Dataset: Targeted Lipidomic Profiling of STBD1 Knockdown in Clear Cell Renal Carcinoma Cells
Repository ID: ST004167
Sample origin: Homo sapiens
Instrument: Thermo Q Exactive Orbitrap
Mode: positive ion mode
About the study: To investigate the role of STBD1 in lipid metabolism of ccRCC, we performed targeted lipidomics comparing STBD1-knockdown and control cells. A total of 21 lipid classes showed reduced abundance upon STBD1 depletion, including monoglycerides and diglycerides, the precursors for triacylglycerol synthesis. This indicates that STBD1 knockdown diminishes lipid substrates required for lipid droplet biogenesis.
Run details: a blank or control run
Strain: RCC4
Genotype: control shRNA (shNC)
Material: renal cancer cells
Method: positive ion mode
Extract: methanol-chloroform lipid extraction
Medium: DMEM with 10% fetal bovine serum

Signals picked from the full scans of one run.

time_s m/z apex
975 253.216 1.0e5
975 283.190 7.8e4
975 584.473 7.1e4
977 299.258 4.2e5
977 297.242 3.4e5
977 274.274 2.0e5
978 750.558 3.3e5
978 551.504 3.0e5
978 279.232 2.3e5
978 976.833 2.0e5
978 520.538 1.7e5
978 496.420 1.5e5
978 614.484 1.5e5
978 263.236 1.5e5
978 237.221 1.2e5
980 575.503 2.4e5
980 1541.441 2.2e5
981 916.834 1.7e5
981 601.519 1.3e5
981 958.879 1.1e5
981 540.448 8.0e4
983 921.731 1.2e5
983 939.821 6.7e4
983 970.879 5.9e4
983 239.225 4.9e4
983 353.112 3.3e4
983 624.629 3.1e4
983 261.131 2.7e4
985 437.194 7.3e4
985 791.810 4.6e4
985 685.436 3.3e4
985 432.238 3.0e4
985 270.243 2.7e4
985 312.253 2.7e4
985 342.869 2.6e4
985 340.349 2.2e4
986 955.773 1.7e5
986 1002.850 6.1e4
986 299.222 3.8e4
986 535.509 3.8e4
986 285.206 3.1e4
986 591.535 2.7e4
986 234.221 2.5e4
988 893.757 3.5e5
988 815.710 3.4e5
988 369.352 2.1e5
988 697.590 1.2e5
988 563.504 9.8e4
988 537.488 8.6e4
988 883.716 7.9e4
988 857.700 6.8e4
988 526.293 4.4e4
988 909.732 4.0e4
988 271.190 3.7e4
988 811.716 3.7e4
988 336.326 3.0e4
988 309.206 2.9e4
988 243.942 2.9e4
988 969.867 2.8e4
988 517.336 2.4e4
989 983.805 3.2e5
989 915.820 1.3e5
989 1022.911 7.5e4
989 974.765 6.1e4
989 994.879 5.2e4
989 996.894 5.2e4
989 280.235 3.4e4
989 381.298 3.4e4
989 684.203 3.1e4
989 1008.895 2.8e4
989 217.195 2.7e4
989 280.263 2.6e4
989 264.196 2.4e4
989 233.153 2.3e4
989 424.897 2.3e4
989 342.308 2.2e4
991 206.894 3.0e4
991 353.267 3.0e4
991 982.876 2.2e4
991 253.180 1.9e4
993 908.808 3.4e5
993 1004.864 1.1e5
993 919.773 7.5e4
993 934.823 6.3e4
993 832.776 4.4e4
993 939.778 3.9e4
994 522.598 2.1e5
994 438.379 2.1e5
994 914.817 2.0e5
994 942.845 1.0e5
994 241.180 7.3e4
994 295.956 5.2e4
994 410.856 5.2e4
994 243.159 4.7e4
994 430.914 4.3e4
994 465.453 3.6e4
996 906.849 4.3e5
996 1690.496 3.7e5
996 605.551 3.2e5
996 923.746 2.6e5
996 986.910 2.1e5
996 945.868 2.1e5
996 944.865 2.0e5
996 940.833 1.7e5
996 939.717 1.6e5
996 256.263 1.5e5
996 502.293 1.4e5
996 512.416 1.1e5
996 950.749 1.0e5
996 828.788 1.0e5
996 949.745 9.1e4
996 276.196 8.3e4
996 235.206 7.7e4
996 255.195 7.5e4
996 242.120 7.4e4
996 233.190 6.9e4
996 385.294 5.6e4
996 283.283 5.6e4
996 265.180 5.0e4
997 579.534 3.9e5
997 867.820 3.0e5
997 523.472 2.7e5
997 549.488 2.7e5
997 987.915 2.5e5
997 972.896 2.4e5
997 845.699 2.4e5
997 468.390 1.5e5
997 966.848 1.3e5
997 271.227 1.3e5
997 424.363 1.1e5
997 230.248 9.5e4
997 283.227 8.6e4
997 298.246 8.5e4
997 286.238 8.2e4
997 576.418 7.3e4
997 215.128 6.9e4
997 344.316 6.8e4
997 209.153 6.3e4
997 228.232 6.0e4
997 227.127 5.8e4
997 206.190 5.2e4
997 314.277 4.7e4
999 915.778 3.2e5
999 575.504 1.2e5
999 432.442 3.2e4
1001 933.789 4.0e5
1001 884.807 3.7e5
1001 889.762 2.5e5
1001 858.791 1.1e5
1001 998.910 4.4e4
1001 258.279 2.4e4
1002 381.298 3.1e4
1004 921.789 3.2e5
1004 985.820 3.1e5
1004 885.732 1.1e5
1004 589.556 7.0e4
1004 912.751 6.8e4
1004 420.885 4.8e4
1005 563.540 4.4e5
1005 839.747 3.9e5
1005 535.509 3.9e5
1005 782.760 3.7e5
1005 1006.880 2.9e5
1005 865.763 2.0e5
1005 591.535 1.8e5
1005 565.519 1.7e5
1005 929.986 1.5e5
1005 1038.942 6.4e4
1005 526.293 5.3e4
1007 860.807 4.2e5
1007 561.524 2.3e5
1007 942.848 1.6e5
1007 556.443 9.8e4
1007 377.326 6.9e4
1007 694.538 6.5e4
1007 891.777 6.3e4
1007 554.588 6.2e4
1007 330.336 5.8e4
1007 226.180 5.2e4
1007 299.221 5.0e4
1007 284.295 4.9e4
1007 488.395 4.3e4
1007 439.382 4.2e4
1007 474.286 3.5e4
1009 294.952 3.1e5
1009 944.863 2.8e5
1009 520.539 2.3e5
1009 391.284 2.0e5
1009 217.195 1.9e5
1009 482.406 1.9e5
1009 219.211 1.8e5
1009 886.823 1.7e5
1009 300.145 1.6e5
1009 570.458 1.6e5
1009 526.432 1.6e5
1009 272.969 1.3e5
1009 255.232 9.7e4
1009 394.353 7.7e4
1009 302.305 7.2e4
1009 396.409 5.4e4
